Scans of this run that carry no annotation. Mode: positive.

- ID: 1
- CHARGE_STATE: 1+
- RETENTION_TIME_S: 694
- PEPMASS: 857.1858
64.9778 7.8
74.0969 10.9
90.9769 14.5
91.0580 5.6
95.0856 5.1
158.9639 7.9
226.9518 14.5
303.3296 7.3
365.9980 7.6
730.2125 5.7
790.2371 7.7
857.1889 100.0

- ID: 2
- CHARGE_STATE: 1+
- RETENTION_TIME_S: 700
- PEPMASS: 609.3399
64.9780 28.7
74.0970 10.3
90.9770 9.9
91.0575 5.5
132.9873 5.1
135.0030 10.9
154.0201 3.0
200.9527 7.2
270.9742 3.3
282.2795 4.1
355.0673 4.7
457.3504 3.7
561.0790 3.3
609.3386 100.0

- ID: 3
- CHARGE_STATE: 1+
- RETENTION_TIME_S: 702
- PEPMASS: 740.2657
90.9772 61.7
129.9878 69.2
226.9515 58.8
265.9623 79.4
317.0268 66.0
318.0352 68.4
438.0921 52.7
439.0982 71.3
467.0953 44.2
468.1020 51.3
595.2147 52.3
680.2437 100.0
681.2526 92.2
740.2635 94.0

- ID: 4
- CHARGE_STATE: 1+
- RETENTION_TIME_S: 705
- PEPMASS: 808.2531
90.9770 23.1
129.9876 22.4
158.9641 20.6
265.9623 24.0
317.0267 30.5
318.0356 33.4
438.0930 25.1
439.0996 29.1
468.1034 31.9
594.2093 21.3
680.2437 52.9
681.2526 42.9
740.2660 100.0
741.2663 29.4

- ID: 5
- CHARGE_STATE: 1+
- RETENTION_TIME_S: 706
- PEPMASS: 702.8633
74.0970 2.8
89.0600 3.5
90.9771 68.0
133.0857 2.0
158.9641 61.6
226.9515 100.0
227.9557 2.2
294.9391 2.1
303.3463 2.5
362.9252 5.4

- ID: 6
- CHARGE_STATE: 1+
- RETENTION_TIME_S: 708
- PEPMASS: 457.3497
64.9782 3.3
74.0971 5.0
90.9770 2.3
132.1236 1.4
155.0192 1.7
171.0140 7.3
184.8895 6.0
184.9803 2.3
185.8142 1.7
197.0662 2.9
219.7838 4.7
252.8764 1.9
252.9691 1.8
457.3512 100.0

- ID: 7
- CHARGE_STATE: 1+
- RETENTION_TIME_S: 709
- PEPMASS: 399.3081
57.0707 2.3
62.9822 1.9
64.9782 2.5
73.0294 2.2
74.0970 14.8
102.0378 2.1
129.0725 1.8
303.3220 7.0
311.2951 6.2
384.0351 2.1
399.3089 100.0

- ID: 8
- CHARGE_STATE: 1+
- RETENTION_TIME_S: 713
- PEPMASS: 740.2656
74.0970 46.2
265.9622 49.6
316.0190 50.7
317.0271 79.7
318.0350 78.6
438.0920 44.5
439.1000 82.4
467.0941 46.1
468.1022 57.6
594.2065 50.0
595.2154 55.9
680.2434 100.0
681.2516 88.2
740.2646 84.3

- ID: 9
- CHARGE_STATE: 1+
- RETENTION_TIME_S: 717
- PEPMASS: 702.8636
74.0971 2.3
90.9771 68.0
158.9641 61.3
226.9514 100.0
227.9549 2.4
294.9378 2.3
362.9263 5.3

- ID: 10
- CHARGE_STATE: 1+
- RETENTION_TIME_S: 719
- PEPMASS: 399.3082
57.0705 2.7
64.9779 5.8
65.0198 1.7
74.0972 14.1
83.0501 1.8
174.0177 2.1
206.8738 1.8
238.9670 1.7
311.2952 5.4
399.3088 100.0

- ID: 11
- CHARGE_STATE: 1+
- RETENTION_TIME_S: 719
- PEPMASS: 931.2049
64.9782 8.1
74.0968 6.6
90.9768 14.4
91.0575 3.6
129.9873 4.3
158.9642 10.2
226.9509 11.4
931.2054 100.0

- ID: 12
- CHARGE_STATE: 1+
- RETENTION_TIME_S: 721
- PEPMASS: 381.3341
64.9779 17.1
74.0970 14.0
90.9771 12.5
117.0035 4.9
256.9601 5.1
289.1108 5.5
342.1821 4.6
381.3336 100.0

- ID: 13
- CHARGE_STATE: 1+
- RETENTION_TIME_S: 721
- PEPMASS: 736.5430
57.0706 11.4
64.9780 7.8
74.0970 100.0
75.1002 3.1
90.9773 14.3
158.9643 8.0
202.8212 2.1
221.8106 2.9
226.9522 10.6
383.1400 3.2
439.2021 3.7
495.2640 7.8
607.3904 5.0

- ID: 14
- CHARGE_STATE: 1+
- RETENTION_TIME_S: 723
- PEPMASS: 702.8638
90.9771 67.4
158.9641 60.4
226.9514 100.0
227.9548 2.9
294.9396 2.5
362.9265 5.6

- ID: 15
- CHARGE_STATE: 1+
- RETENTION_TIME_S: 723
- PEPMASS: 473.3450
51.0050 1.8
58.8886 2.1
64.9780 13.4
74.0970 15.4
90.9772 5.9
129.9881 2.7
132.9873 8.1
135.0030 17.2
171.8559 2.3
200.9522 2.9
274.7179 2.5
282.9376 2.1
303.3251 3.6
473.3447 100.0

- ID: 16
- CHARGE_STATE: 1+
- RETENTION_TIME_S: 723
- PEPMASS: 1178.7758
90.9771 23.9
158.9641 32.8
226.9515 100.0
227.9559 2.1
294.9393 5.5
362.9258 25.6
430.9135 29.2
498.8993 6.1
566.8914 2.4

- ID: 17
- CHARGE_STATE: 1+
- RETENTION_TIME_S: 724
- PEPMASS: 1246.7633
90.9771 22.2
158.9642 32.5
226.9514 100.0
227.9543 2.0
294.9394 5.6
362.9258 29.1
430.9139 30.3
498.9015 7.8
566.8862 3.5

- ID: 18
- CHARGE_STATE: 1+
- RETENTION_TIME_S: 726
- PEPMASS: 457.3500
62.9820 2.0
64.9781 7.0
74.0972 10.2
90.9772 5.9
155.0191 2.5
171.0142 10.9
184.8885 5.8
184.9804 4.2
185.8880 2.0
191.0290 3.5
197.0660 3.6
218.8159 6.1
252.9657 2.2
457.3444 100.0

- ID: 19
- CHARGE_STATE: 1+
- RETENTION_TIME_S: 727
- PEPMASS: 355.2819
62.9825 3.5
64.9778 11.7
73.0471 3.1
74.0971 19.2
90.9770 7.5
91.0577 9.3
114.0383 3.0
127.1107 3.1
192.1091 3.2
245.9951 3.5
285.0099 5.9
288.1534 4.3
296.9148 3.1
355.2820 100.0

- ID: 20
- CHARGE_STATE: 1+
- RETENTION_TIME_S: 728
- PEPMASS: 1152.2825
90.9773 16.8
128.0281 4.0
128.1385 5.7
129.9879 5.6
158.9642 16.1
200.9518 4.9
226.9516 25.7
265.9636 8.8
303.3393 5.9
362.9247 3.9
551.3658 2.9
565.7842 2.9
909.6658 3.2
1152.2805 100.0

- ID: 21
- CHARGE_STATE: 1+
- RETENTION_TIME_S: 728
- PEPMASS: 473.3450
64.9781 15.5
74.0971 15.5
90.9771 7.2
129.9886 2.5
132.9869 10.1
135.0029 22.7
158.9650 2.8
181.0304 2.1
194.1350 2.3
200.9531 5.1
249.2600 2.2
289.0978 2.1
303.3186 2.4
473.3453 100.0

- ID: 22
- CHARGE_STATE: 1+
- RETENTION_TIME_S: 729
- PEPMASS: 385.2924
61.0897 2.3
64.9780 8.0
74.0971 18.4
92.0221 2.4
146.9565 2.7
219.7965 7.1
247.1285 2.7
289.8746 2.4
385.2926 100.0

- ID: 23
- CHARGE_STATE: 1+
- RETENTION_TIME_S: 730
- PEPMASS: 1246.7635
90.9771 20.7
158.9641 32.5
226.9516 100.0
227.9553 3.1
294.9389 5.2
362.9260 26.1
430.9135 31.2
498.8997 9.6
566.8859 6.1
634.8732 2.1

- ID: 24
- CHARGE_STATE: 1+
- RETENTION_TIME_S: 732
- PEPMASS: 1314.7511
90.9770 18.2
158.9641 29.0
226.9515 100.0
227.9551 2.9
294.9390 5.9
362.8781 2.1
362.9258 25.8
430.9138 33.0
498.9001 11.0
566.8922 6.3

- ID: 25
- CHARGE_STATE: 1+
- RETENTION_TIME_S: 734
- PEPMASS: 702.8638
90.9771 64.5
158.9641 58.0
226.9515 100.0
294.9385 2.4
362.9260 5.9

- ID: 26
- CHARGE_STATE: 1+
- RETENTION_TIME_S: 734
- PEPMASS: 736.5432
57.0706 14.4
64.9779 9.2
74.0970 100.0
90.9773 19.6
158.9644 10.4
187.8476 2.1
219.8453 7.0
226.9520 19.1
363.0777 2.6
383.1400 2.5
439.2054 4.4
495.2653 6.9
551.3278 3.7
607.3858 2.7

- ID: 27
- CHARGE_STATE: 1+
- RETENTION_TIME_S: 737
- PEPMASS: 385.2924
64.9416 2.4
64.9779 6.7
74.0971 19.0
138.0723 2.4
385.2932 100.0

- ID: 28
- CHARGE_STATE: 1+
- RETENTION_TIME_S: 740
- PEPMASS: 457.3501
64.9778 7.9
74.0970 8.4
90.9773 2.7
155.0182 2.9
171.0137 9.6
184.8894 6.4
184.9799 4.8
197.0661 4.3
215.1510 2.2
221.7592 2.3
252.8760 2.9
252.9661 4.5
258.0716 2.3
457.3477 100.0

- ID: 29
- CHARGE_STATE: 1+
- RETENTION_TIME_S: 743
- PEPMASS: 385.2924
64.9779 9.0
74.0970 20.9
155.8547 2.7
160.8988 2.4
215.9225 2.3
303.3008 4.0
303.3426 9.5
385.2928 100.0

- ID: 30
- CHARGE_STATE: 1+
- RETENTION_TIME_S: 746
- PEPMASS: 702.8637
90.9771 69.0
158.9641 58.7
226.9514 100.0
227.9551 2.7
294.9391 2.6
362.9261 5.2

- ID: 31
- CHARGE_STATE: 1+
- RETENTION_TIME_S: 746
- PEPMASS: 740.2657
90.9771 75.2
129.9877 94.1
158.9640 62.2
226.9512 81.0
265.9623 100.0
317.0265 35.7
318.0353 43.1
438.0918 26.1
439.1010 38.7
468.1006 34.6
595.2095 25.5
680.2441 46.9
681.2502 44.2
740.2646 36.7

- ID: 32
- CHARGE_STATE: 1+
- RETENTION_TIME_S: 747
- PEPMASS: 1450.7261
158.9641 28.9
226.9515 100.0
294.9391 5.0
362.9260 30.1
362.9722 2.3
430.9130 32.7
498.8999 14.4
566.8876 15.6
634.8742 6.9
702.8620 3.9

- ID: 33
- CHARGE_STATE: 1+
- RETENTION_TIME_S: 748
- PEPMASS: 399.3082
57.0709 1.8
64.9781 4.2
74.0970 13.5
303.3264 5.1
311.2959 4.5
399.3087 100.0

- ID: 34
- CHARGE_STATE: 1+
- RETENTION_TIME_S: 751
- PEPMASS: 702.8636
90.9771 63.7
158.9641 55.0
226.9515 100.0
227.9547 2.6
294.9382 2.7
362.9262 5.3

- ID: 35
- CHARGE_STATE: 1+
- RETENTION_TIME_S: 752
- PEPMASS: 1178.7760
90.9771 24.1
158.9642 36.4
217.8202 2.8
226.9514 100.0
227.9562 3.1
294.9390 6.0
362.9260 28.8
430.9138 30.1
498.9004 5.6
566.8881 3.4

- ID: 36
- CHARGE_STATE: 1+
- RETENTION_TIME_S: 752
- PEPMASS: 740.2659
90.9771 75.0
129.9876 100.0
158.9642 56.5
197.9753 25.8
226.9515 85.3
265.9621 100.0
317.0275 33.1
318.0342 35.1
439.1010 29.8
467.0913 24.9
468.1008 24.3
680.2438 46.9
681.2510 49.4
740.2679 40.3

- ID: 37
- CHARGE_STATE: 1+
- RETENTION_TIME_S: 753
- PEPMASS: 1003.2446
73.0475 2.5
90.9771 4.9
91.0579 3.6
158.9643 3.3
226.9517 7.4
287.0084 1.2
301.0616 1.1
303.3064 1.7
303.3486 1.8
357.0699 1.6
359.0300 1.1
362.9259 1.2
722.4415 1.1
1003.2438 100.0

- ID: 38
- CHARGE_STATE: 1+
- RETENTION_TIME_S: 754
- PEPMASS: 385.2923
64.9780 12.6
73.0288 3.5
74.0971 14.1
111.0611 2.6
302.9716 2.8
303.3217 2.6
385.2928 100.0

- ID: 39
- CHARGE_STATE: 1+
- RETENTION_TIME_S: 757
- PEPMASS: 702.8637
90.9771 69.1
158.9641 59.8
226.9515 100.0
227.9547 2.3
294.9391 2.7
362.9262 5.0

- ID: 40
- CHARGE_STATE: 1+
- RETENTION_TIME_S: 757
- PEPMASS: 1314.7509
90.9771 20.8
158.9642 29.7
226.9515 100.0
227.9549 2.2
294.9385 5.4
362.9260 26.9
430.9137 29.4
498.9008 9.6
566.8893 6.9
634.8759 2.2

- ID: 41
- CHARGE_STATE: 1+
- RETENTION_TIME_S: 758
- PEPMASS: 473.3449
62.9825 2.2
63.0132 2.2
64.9781 12.6
74.0970 11.4
90.9772 9.2
93.9128 1.9
108.8878 2.0
132.9873 9.9
135.0030 28.9
200.9524 3.5
226.9473 2.2
371.3518 2.3
378.3080 2.2
473.3454 100.0

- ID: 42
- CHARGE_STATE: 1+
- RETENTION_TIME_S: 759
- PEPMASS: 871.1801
74.0972 6.5
90.9771 60.8
158.9642 51.3
190.9699 3.4
226.9515 100.0
243.8003 2.9
294.9421 3.0
303.3229 6.1
326.9451 4.2
362.9257 12.7
377.1498 3.0
381.3759 3.0
430.9156 7.7
869.6775 3.0

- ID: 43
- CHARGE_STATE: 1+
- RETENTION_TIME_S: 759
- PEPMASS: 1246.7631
90.9771 22.4
158.9642 32.4
226.9515 100.0
227.9554 2.3
294.9391 5.8
362.9260 28.2
430.9138 32.0
498.9011 8.8
566.8884 4.7
634.8751 2.0

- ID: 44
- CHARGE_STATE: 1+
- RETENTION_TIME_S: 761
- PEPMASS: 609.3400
64.9781 14.9
74.0970 10.5
90.9771 11.4
132.9871 8.5
135.0029 22.9
158.9634 5.4
200.9524 10.3
226.9505 2.6
270.9768 5.3
277.2931 2.4
282.2780 5.6
283.2629 3.4
472.3452 3.4
609.3391 100.0

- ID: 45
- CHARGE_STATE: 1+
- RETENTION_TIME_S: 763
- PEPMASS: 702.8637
90.9771 69.8
158.9641 62.6
226.9515 100.0
227.9550 2.3
294.9389 2.5
362.9261 5.2

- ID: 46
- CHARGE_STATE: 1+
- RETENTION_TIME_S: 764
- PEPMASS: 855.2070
64.9781 8.7
74.0970 12.3
90.9771 54.8
106.9509 8.2
107.9672 15.3
135.0031 10.8
158.9639 47.0
175.0341 14.0
226.9517 100.0
242.9240 10.7
243.9424 17.3
362.9274 9.0
430.4398 6.0
855.2065 99.2

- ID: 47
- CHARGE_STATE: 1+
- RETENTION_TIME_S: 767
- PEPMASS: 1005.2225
74.0968 14.2
90.9771 34.0
129.9871 2.7
158.9644 28.1
181.1315 2.6
187.8862 2.6
221.8128 5.0
226.9515 55.6
261.2722 2.9
294.9386 4.0
362.9278 8.8
389.7190 2.5
510.6027 2.7
1005.2256 100.0

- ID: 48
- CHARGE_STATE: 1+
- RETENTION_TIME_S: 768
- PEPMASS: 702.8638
90.9771 65.0
158.9641 56.9
226.9515 100.0
227.9550 2.4
294.9390 2.9
362.9259 5.5

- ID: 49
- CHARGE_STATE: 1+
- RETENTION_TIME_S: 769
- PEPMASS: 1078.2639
90.9772 29.1
119.8459 1.6
119.9145 3.4
119.9235 1.7
158.9641 24.3
226.9515 47.9
226.9756 2.4
227.9556 2.5
303.3252 5.8
362.9260 10.9
430.9126 9.6
498.9029 2.3
566.8914 1.7
1078.2637 100.0

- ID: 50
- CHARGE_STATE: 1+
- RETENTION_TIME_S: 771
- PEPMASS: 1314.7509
90.9771 20.3
158.9642 30.9
226.9515 100.0
227.9557 2.6
294.9386 5.8
362.9262 29.4
430.9136 32.4
498.9012 13.0
566.8888 7.6
634.8733 2.4
702.8633 2.3

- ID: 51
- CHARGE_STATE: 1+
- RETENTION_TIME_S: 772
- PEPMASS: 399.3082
62.9824 3.3
64.9781 3.7
74.0969 11.0
128.9539 2.0
303.3287 2.1
311.2939 3.2
399.3098 100.0

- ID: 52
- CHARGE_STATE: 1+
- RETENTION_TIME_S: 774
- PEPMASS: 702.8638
90.9771 70.8
158.9642 63.5
226.9515 100.0
227.9547 2.6
294.9389 2.9
362.9259 5.3

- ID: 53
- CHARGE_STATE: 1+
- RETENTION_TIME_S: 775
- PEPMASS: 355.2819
62.9823 2.8
63.0717 2.4
64.9780 8.2
65.9673 2.3
74.0968 10.4
82.9455 5.1
90.9772 12.1
158.9646 2.6
212.1292 2.6
248.7323 2.8
288.1556 2.7
303.3428 6.4
309.6882 3.0
355.2825 100.0

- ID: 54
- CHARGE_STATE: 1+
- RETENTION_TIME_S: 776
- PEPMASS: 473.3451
62.9824 2.9
64.9781 13.6
74.0970 7.8
90.9770 5.1
103.8526 1.8
132.9871 9.9
135.0031 27.1
200.9514 3.4
340.0306 2.1
473.3456 100.0

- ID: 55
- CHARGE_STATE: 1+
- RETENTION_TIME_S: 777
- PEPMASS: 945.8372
74.0970 5.1
90.9772 58.3
129.9875 51.6
158.9642 55.1
197.9748 16.6
198.9570 4.8
219.0478 10.0
226.9259 5.1
226.9516 100.0
265.9623 75.4
362.9270 16.1
401.9359 10.3
430.9137 6.0
469.9248 5.5

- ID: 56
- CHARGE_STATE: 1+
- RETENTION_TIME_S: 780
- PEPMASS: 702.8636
90.9771 70.2
158.9640 59.4
226.9514 100.0
227.9551 2.5
294.9387 3.2
362.9260 5.4

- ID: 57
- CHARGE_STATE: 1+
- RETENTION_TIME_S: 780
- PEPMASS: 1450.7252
158.9641 26.6
226.9515 100.0
227.9553 2.5
294.9393 5.7
362.9263 31.2
430.9135 33.1
498.9008 13.7
566.8892 12.1
634.8723 6.7
702.8616 4.9

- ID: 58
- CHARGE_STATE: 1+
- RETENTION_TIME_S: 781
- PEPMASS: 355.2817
64.9781 8.5
73.0290 3.8
74.0971 11.7
82.9456 6.9
90.9769 12.2
144.0807 3.6
291.3589 2.2
303.3412 7.5
355.2822 100.0

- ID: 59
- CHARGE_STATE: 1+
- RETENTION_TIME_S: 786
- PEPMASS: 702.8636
90.9771 70.1
158.9642 61.6
226.9515 100.0
227.9553 2.6
294.9386 2.5
362.9264 5.5

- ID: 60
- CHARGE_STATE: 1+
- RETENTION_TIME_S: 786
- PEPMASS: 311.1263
64.9780 2.7
74.0970 11.4
90.9773 12.8
107.9676 4.1
117.9742 2.7
135.0032 5.5
142.9387 100.0
174.0145 3.9
175.0342 28.6
273.2798 2.9
303.3263 13.2
311.1261 37.8

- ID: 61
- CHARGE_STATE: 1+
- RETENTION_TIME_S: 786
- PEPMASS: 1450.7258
158.9642 26.7
226.9515 100.0
227.9548 3.7
294.9385 6.2
362.9264 31.5
430.9136 34.9
431.9184 2.1
498.9011 14.8
566.8882 11.7
634.8743 5.8
702.8617 4.9

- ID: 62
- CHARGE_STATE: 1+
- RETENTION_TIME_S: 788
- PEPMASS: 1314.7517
90.9772 19.6
158.9642 30.5
226.9516 100.0
227.9551 3.0
294.9389 6.5
362.9263 30.3
430.9140 33.9
498.9012 10.9
566.8889 7.4
634.8763 3.5
702.8620 2.5

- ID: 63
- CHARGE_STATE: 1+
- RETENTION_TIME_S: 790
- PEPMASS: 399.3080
57.0706 2.9
64.9780 2.3
74.0971 10.0
90.9776 1.7
143.8297 1.8
217.1026 1.9
219.0561 6.6
303.3390 2.5
311.2956 4.6
369.3612 1.9
399.3096 100.0

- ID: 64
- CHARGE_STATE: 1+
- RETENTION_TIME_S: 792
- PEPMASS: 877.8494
74.0970 17.2
90.9772 59.3
129.9877 71.8
158.9641 60.7
197.9755 17.9
226.9516 100.0
265.9624 98.9
294.9398 6.5
303.3425 6.2
362.9273 14.1
401.9373 11.1
430.9149 5.5
723.4865 15.4
724.4837 5.9

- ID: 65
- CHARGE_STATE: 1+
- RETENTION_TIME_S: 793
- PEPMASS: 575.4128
62.9825 2.5
63.9335 3.7
64.9780 5.1
74.0972 16.9
90.9772 6.1
129.9880 6.0
371.1634 2.3
393.2142 3.2
523.9353 2.1
575.4134 100.0

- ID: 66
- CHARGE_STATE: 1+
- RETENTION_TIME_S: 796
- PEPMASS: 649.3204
74.0970 0.8
90.9771 2.0
135.0033 1.1
142.9388 3.1
158.9649 1.1
195.0609 1.3
226.9518 1.1
239.0860 1.8
265.1042 1.4
283.1139 0.9
309.1290 0.9
529.3707 22.5
530.3743 4.1
649.3206 100.0

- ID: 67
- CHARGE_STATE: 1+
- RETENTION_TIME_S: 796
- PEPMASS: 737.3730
57.0707 5.0
64.9780 1.7
74.0970 32.9
81.9280 4.2
90.9771 14.6
142.9388 2.4
158.9642 12.3
226.9512 13.2
239.0863 1.9
439.2057 2.1
573.4008 1.9
617.4229 25.1
618.4293 5.1
737.3721 100.0

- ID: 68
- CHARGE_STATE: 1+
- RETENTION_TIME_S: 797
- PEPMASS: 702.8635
90.9771 73.6
158.9641 64.7
226.9514 100.0
227.9548 2.4
294.9384 2.3
362.9258 5.2

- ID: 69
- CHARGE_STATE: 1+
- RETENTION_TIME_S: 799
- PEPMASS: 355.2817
64.9781 8.7
73.0290 3.2
74.0970 12.5
80.0269 2.8
82.9453 8.3
89.8839 2.6
90.9771 11.1
142.9384 6.8
250.3081 2.6
285.2114 2.8
288.1559 3.6
303.3220 11.8
355.2829 100.0

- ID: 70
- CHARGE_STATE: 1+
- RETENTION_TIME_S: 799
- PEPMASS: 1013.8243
90.9772 44.6
129.9877 54.2
158.9642 51.4
197.9750 16.3
226.9515 100.0
265.9621 79.9
266.9651 4.9
294.9397 4.6
362.9269 22.0
401.9367 18.1
430.9118 9.2
469.9228 11.1
590.1309 4.5
884.8641 4.1

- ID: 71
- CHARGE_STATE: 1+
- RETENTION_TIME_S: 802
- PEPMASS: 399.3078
57.0707 1.6
64.9780 4.5
74.0970 11.9
289.3533 2.1
303.3163 3.8
303.3504 1.7
311.2954 3.1
336.7166 1.7
354.0055 1.9
399.3093 100.0

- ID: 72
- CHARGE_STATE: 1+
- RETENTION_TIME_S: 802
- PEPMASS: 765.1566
57.0709 2.9
64.9780 2.9
74.0973 4.1
85.0155 4.7
89.9679 2.6
90.9772 11.1
91.0576 4.1
158.9642 8.9
226.9522 7.5
303.3389 5.6
355.1550 3.9
356.1545 4.8
357.1537 4.3
765.1576 100.0

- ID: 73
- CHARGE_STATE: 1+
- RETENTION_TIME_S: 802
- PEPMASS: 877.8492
62.9822 7.0
74.0972 15.4
90.9771 64.9
129.9876 72.1
158.9639 58.9
197.9748 20.4
226.9514 99.8
265.9626 100.0
362.9257 12.1
401.9374 15.6
469.9242 6.9
590.1368 6.3
723.4829 12.7
724.4832 7.0

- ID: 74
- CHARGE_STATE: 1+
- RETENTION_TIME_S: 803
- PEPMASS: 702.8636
90.9771 67.6
158.9641 61.6
226.9515 100.0
227.9552 2.6
294.9386 2.7
362.9258 5.5

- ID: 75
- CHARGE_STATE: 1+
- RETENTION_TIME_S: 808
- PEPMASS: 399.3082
57.0704 2.9
64.9782 3.1
74.0970 8.7
119.0947 1.9
142.9386 7.4
217.8581 7.3
303.3253 2.7
311.2941 2.9
399.3091 100.0

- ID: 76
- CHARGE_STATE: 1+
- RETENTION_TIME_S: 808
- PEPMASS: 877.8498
62.9823 4.7
74.0971 17.5
90.9771 60.2
129.9877 64.4
158.9641 50.2
197.9753 22.8
226.9516 100.0
265.9309 5.3
265.9623 97.7
333.9506 4.9
362.9260 14.8
401.9356 11.4
469.2046 5.1
469.9228 4.8

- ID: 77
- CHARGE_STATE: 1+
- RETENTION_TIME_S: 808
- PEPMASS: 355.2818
62.9822 3.6
64.9780 10.8
74.0969 12.9
82.9454 5.4
90.9772 14.0
91.0578 4.4
132.1532 3.1
142.9389 6.6
195.8602 2.9
198.9649 3.5
285.0093 3.6
288.1533 3.6
289.0444 3.1
355.2822 100.0

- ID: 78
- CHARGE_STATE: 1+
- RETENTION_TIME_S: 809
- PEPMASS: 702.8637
90.9771 64.3
158.9642 58.1
226.9515 100.0
227.9553 2.2
294.9390 2.7
362.9261 5.3

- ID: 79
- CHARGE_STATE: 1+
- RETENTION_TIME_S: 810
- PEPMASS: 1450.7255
158.9642 25.7
226.9515 100.0
227.9553 3.5
294.9384 6.9
303.3334 2.7
362.9261 31.7
430.9136 31.2
467.2052 7.5
498.9017 11.8
566.8875 11.4
634.8756 6.0
702.8607 2.8

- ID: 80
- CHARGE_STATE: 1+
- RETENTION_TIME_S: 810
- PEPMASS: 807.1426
62.9825 2.4
90.9773 3.0
198.9648 16.6
242.9547 7.4
311.0900 10.7
355.0797 19.9
356.0816 2.0
399.1784 6.4
467.2051 100.0
468.2080 16.0

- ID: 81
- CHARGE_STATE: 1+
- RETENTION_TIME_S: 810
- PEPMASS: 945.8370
74.0971 10.7
90.9771 59.3
129.9877 56.3
158.9642 52.8
197.9750 17.5
200.9608 6.4
226.9517 100.0
265.9623 88.9
362.9291 15.5
401.9366 14.8
467.2052 36.3
468.2057 19.7
469.2073 33.9
470.2035 7.0

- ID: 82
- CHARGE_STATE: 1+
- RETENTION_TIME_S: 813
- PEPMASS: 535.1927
51.9103 3.8
62.9824 11.9
198.9647 44.9
242.9546 21.1
311.0898 24.5
312.0927 2.3
355.0797 39.8
356.0826 3.8
399.1787 2.1
467.2049 100.0
468.2080 17.3

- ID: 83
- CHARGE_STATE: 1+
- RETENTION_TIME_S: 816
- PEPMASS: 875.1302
62.9824 3.3
64.9779 2.4
74.0971 3.4
90.9770 11.2
158.9639 7.6
198.9649 15.6
226.9516 11.8
242.9551 6.5
311.0884 9.1
355.0800 16.4
360.0821 2.3
467.2051 100.0
468.2065 15.9
873.5936 3.6

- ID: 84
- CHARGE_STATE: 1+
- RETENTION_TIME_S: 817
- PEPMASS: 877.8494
62.9826 7.3
74.0969 18.3
90.9772 65.0
129.9877 71.9
158.9641 54.4
197.9754 19.6
198.9577 4.3
226.9514 99.3
265.9622 100.0
362.9264 14.7
401.9374 13.4
467.2054 5.2
469.2061 8.8
469.9311 4.1

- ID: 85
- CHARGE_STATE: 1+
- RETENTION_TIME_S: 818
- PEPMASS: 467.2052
51.9103 3.5
62.9824 33.2
74.0969 4.4
198.9648 96.1
199.9678 2.8
224.9448 2.4
242.9549 43.5
311.0898 45.4
312.0927 4.3
355.0798 75.2
356.0826 8.2
386.2946 9.1
399.1795 3.1
467.2052 100.0

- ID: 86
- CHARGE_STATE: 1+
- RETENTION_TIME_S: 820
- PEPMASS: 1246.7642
90.9772 21.1
158.9642 31.4
226.9516 100.0
227.9554 2.8
294.9390 6.0
362.9263 28.6
430.9139 31.7
498.9010 8.9
566.8895 5.7
634.8757 2.2

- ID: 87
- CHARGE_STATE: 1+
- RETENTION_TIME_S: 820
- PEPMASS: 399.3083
62.8889 1.7
64.9780 2.4
74.0971 11.9
122.8438 2.1
142.9382 1.8
170.1104 1.9
303.3246 2.6
311.2933 3.3
399.3106 100.0

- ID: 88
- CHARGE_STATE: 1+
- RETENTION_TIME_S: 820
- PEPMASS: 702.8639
90.9772 66.4
158.9642 60.2
226.9515 100.0
227.9549 2.2
294.9389 2.8
362.9263 5.4

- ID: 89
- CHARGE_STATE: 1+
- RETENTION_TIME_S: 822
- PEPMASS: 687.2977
499.3607 14.7
500.3632 2.3
561.3962 3.3
606.4270 4.8
619.3099 100.0
620.3134 22.1

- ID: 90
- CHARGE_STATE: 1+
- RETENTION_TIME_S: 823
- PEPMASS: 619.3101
142.9386 5.1
151.0342 1.2
154.8195 0.9
195.0604 1.5
239.0865 3.2
265.1022 2.0
283.1127 0.9
287.1460 0.8
309.1283 0.8
499.3605 21.8
500.3642 4.4
515.3569 1.0
539.3531 2.6
619.3096 100.0

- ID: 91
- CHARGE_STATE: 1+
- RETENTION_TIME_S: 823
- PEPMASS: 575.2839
63.9187 4.1
63.9229 1.0
64.0302 0.7
142.9386 6.0
143.8142 0.9
151.0344 1.1
195.0606 1.4
239.0870 2.5
265.1017 1.4
455.3339 17.3
456.3372 3.3
471.3322 1.4
495.3277 4.3
575.2838 100.0

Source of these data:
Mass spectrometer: Q Exactive HF
Preparation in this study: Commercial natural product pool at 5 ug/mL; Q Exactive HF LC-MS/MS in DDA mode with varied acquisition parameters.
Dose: 5 ug/mL
Method: DDA, isolation window setting 3
Material: commercial natural products pool
Project: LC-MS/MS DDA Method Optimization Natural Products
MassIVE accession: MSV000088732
